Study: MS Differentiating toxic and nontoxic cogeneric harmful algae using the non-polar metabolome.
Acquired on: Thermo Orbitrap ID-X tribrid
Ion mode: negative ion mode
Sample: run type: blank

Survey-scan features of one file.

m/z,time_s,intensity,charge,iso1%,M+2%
322.993,597,4.1e4,-,-,-
500.853,598,1.2e5,-,-,-
691.021,598,4.9e4,-,-,-
430.996,598,4.7e4,-,-,-
380.999,598,4.4e4,-,-,-
193.087,598,4.1e4,-,-,-
345.104,598,8.4e4,-,-,-
581.526,598,6.4e4,-,-,-
339.008,599,5.6e4,-,-,-
480.993,599,5.0e4,-,-,-
709.031,599,4.2e4,-,-,-
399.026,599,4.2e4,-,-,-
694.786,600,5.6e4,-,-,-
386.989,600,4.5e4,-,-,-
383.014,600,4.3e4,-,-,-
254.987,602,4.9e4,-,-,-
775.040,602,4.7e4,-,-,-
861.055,602,4.6e4,-,-,-
356.998,602,5.7e4,-,-,-
509.495,602,4.8e4,-,-,-
281.006,603,5.2e4,-,-,-
625.049,603,4.2e4,-,-,-
747.045,603,4.7e4,-,-,-
579.872,603,4.1e4,-,-,-
302.987,603,4.1e4,-,-,-
621.116,604,5.1e4,-,-,-
626.798,604,5.0e4,-,-,-
696.783,604,4.7e4,-,-,-
809.042,604,4.4e4,-,-,-
339.008,604,5.9e4,-,-,-
295.001,604,5.0e4,-,-,-
637.010,604,4.0e4,-,-,-
401.005,605,4.6e4,-,-,-
280.985,605,4.5e4,-,-,-
421.011,606,4.4e4,-,-,-
647.014,606,4.4e4,-,-,-
599.075,606,4.1e4,-,-,-
603.008,607,4.5e4,-,-,-
638.824,608,7.9e4,-,-,-
264.991,608,4.8e4,-,-,-
727.039,608,4.4e4,-,-,-
420.991,608,4.2e4,-,-,-
577.011,608,6.1e4,-,-,-
743.033,608,5.3e4,-,-,-
220.984,608,4.8e4,-,-,-
368.998,608,4.5e4,-,-,-
312.992,609,4.3e4,-,-,-
262.995,609,4.4e4,-,-,-
1566.967,609,4.2e4,-,-,-
337.029,610,4.8e4,-,-,-
356.998,611,6.2e4,-,-,-
305.023,611,5.9e4,-,-,-
481.463,611,4.5e4,-,-,-
764.771,611,4.5e4,-,-,-
533.006,612,5.7e4,-,-,-
288.992,612,5.0e4,-,-,-
765.036,612,4.7e4,-,-,-
331.002,612,4.3e4,-,-,-
513.037,612,4.3e4,-,-,-
298.996,612,5.9e4,-,-,-
497.005,612,4.5e4,-,-,-
649.011,612,4.3e4,-,-,-
339.007,613,5.7e4,-,-,-
762.774,613,4.9e4,-,-,-
605.042,613,4.2e4,-,-,-
333.938,613,4.1e4,-,-,-
356.998,613,5.7e4,-,-,-
368.998,613,5.2e4,-,-,-
173.436,614,7.2e4,-,-,-
713.043,614,4.3e4,-,-,-
339.007,614,4.2e4,-,-,-
421.011,614,4.1e4,-,-,-
351.008,614,5.7e4,-,-,-
751.020,614,4.5e4,-,-,-
395.015,614,4.1e4,-,-,-
789.056,614,4.1e4,-,-,-
477.018,616,4.0e4,-,-,-
727.039,617,5.8e4,-,-,-
469.914,617,5.2e4,-,-,-
779.052,617,4.5e4,-,-,-
579.872,617,4.4e4,-,-,-
409.010,617,4.2e4,-,-,-
247.000,617,6.1e4,-,-,-
209.004,617,4.6e4,-,-,-
561.016,617,4.4e4,-,-,-
555.497,617,4.3e4,-,-,-
333.018,617,4.2e4,-,-,-
607.101,617,4.0e4,-,-,-
655.077,618,5.1e4,-,-,-
830.761,618,4.1e4,-,-,-
597.079,618,7.9e4,-,-,-
589.152,618,5.3e4,-,-,-
430.996,618,4.7e4,-,-,-
783.026,618,4.5e4,-,-,-
383.014,618,4.2e4,-,-,-
567.026,618,4.1e4,-,-,-
595.082,619,7.4e4,-,-,-
729.054,619,4.3e4,-,-,-
377.004,619,4.7e4,-,-,-
230.989,619,4.4e4,-,-,-
